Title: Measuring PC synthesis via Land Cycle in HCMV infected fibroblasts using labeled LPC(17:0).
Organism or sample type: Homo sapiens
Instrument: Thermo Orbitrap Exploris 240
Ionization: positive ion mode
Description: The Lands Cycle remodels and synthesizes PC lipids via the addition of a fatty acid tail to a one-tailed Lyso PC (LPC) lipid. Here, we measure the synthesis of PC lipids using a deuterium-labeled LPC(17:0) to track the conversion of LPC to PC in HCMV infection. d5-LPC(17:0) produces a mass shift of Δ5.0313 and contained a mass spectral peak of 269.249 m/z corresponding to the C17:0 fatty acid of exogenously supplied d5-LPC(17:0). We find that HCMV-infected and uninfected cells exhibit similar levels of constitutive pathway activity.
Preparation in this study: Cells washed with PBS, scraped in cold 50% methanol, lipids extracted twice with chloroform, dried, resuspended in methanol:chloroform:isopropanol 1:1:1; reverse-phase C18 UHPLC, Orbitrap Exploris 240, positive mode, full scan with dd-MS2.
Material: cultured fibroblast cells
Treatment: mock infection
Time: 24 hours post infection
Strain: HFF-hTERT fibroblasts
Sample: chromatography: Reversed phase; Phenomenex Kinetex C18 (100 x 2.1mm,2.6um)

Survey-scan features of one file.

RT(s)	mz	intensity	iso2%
1606	908.5500	1.0e5	-
1606	454.3737	9.7e4	-
1606	556.4416	9.3e4	-
1606	410.3476	8.0e4	-
1606	519.2608	8.0e4	-
1606	576.4173	7.1e4	-
1606	864.5241	6.0e4	-
1607	497.2789	1.2e5	-
1607	504.3530	7.9e4	-
1607	490.3162	6.0e4	-
1608	570.4573	1.6e5	-
1608	526.4312	1.5e5	-
1608	492.3236	1.1e5	-
1608	363.1719	7.5e4	-
1608	671.5311	5.4e4	-
1608	500.3944	2.5e5	-
1608	475.2970	1.7e5	-
1608	614.4833	1.5e5	-
1608	820.4983	6.5e4	-
1608	349.2948	6.3e4	-
1608	468.3893	6.1e4	-
1608	355.0699	6.0e4	-
1609	358.3679	1.6e5	-
1609	430.3889	6.7e4	-
1609	538.3161	5.0e4	-
1610	628.4989	9.9e4	-
1610	762.2159	5.1e4	-
1610	716.5511	5.0e4	-
1611	371.1011	6.5e4	-
1611	527.4344	6.0e4	-
1612	672.5250	7.7e4	-
1612	396.3471	6.5e4	-
1613	482.4049	1.5e5	-
1613	584.4730	1.2e5	-
1613	420.3319	5.5e4	-
1613	541.4503	5.1e4	-
1614	438.3788	1.1e5	-
1614	251.0467	1.1e5	-
1614	228.2321	6.1e4	-
1614	394.3527	5.1e4	-
1615	359.2045	1.4e5	-
1615	354.2695	6.1e4	-
1616	540.4468	1.2e5	-
1617	622.5148	1.1e5	-
1617	496.4205	9.7e4	-
1617	427.1726	7.8e4	-
1618	257.2607	6.4e4	-
1618	372.3472	8.0e4	-
1618	490.2279	7.8e4	-
1618	452.3945	7.7e4	-
1619	511.5195	1.4e5	-
1620	628.1943	9.7e4	-
1620	626.2328	5.7e4	-
1621	278.2453	4.8e5	-
1621	313.2736	1.6e5	-
1621	425.1742	6.9e4	-
1621	397.2916	5.8e4	-
1621	408.3683	5.2e4	-
1622	398.3628	4.6e5	-
1622	286.3013	1.2e5	-
1622	437.2726	9.1e4	-
1622	790.5583	4.8e4	-
1622	376.2118	3.9e5	-
1622	353.2661	1.9e5	-
1622	539.5508	1.1e5	-
1623	404.2068	1.4e5	-
1623	283.2630	4.8e4	-
1624	399.1778	4.7e5	-
1624	399.3662	1.6e5	-
1625	282.2790	1.3e5	-
1625	420.3447	1.3e5	-
1625	380.3523	1.1e5	-
1625	625.2358	7.0e4	-
1625	210.1206	5.1e4	-
1627	270.2790	7.1e4	-
1627	286.3014	2.1e5	-
1628	702.2127	1.2e5	47
1630	397.3311	1.1e5	-
1631	427.2841	5.2e4	-
1631	286.3013	2.7e5	-
1631	483.3467	1.6e5	-
1631	307.2800	1.1e5	-
1631	310.3103	6.7e4	-
1632	567.5820	1.1e5	-
1632	520.3631	8.7e4	-
1632	437.3236	6.4e4	-
1632	407.2939	5.1e4	-
1633	381.2975	4.0e5	-
1633	489.2246	2.3e5	-
1633	642.5664	1.0e5	-
1634	306.2766	5.2e5	-
1634	341.3049	2.6e5	-
1634	568.3630	7.3e4	-
1635	419.2428	8.4e4	-
1635	699.2545	7.4e4	-
1635	489.4152	5.0e4	-
1636	359.3155	1.4e5	-
1636	422.2173	7.0e4	-
1636	497.3815	5.5e4	-
1636	469.2195	6.0e4	-
